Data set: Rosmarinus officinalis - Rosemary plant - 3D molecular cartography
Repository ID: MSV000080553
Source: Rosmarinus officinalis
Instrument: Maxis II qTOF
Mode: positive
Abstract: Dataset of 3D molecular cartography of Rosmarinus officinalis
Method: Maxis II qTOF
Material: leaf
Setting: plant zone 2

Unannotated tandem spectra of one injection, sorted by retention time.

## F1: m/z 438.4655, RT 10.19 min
371.2137 100

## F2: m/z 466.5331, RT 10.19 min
343.0576 12
425.9810 4
454.9743 12
466.5276 100

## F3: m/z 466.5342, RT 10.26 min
466.5357 100
466.6303 13

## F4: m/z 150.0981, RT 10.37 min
108.9010 31
110.0804 100

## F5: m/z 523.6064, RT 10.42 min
158.9821 13
521.3132 12
523.6020 100
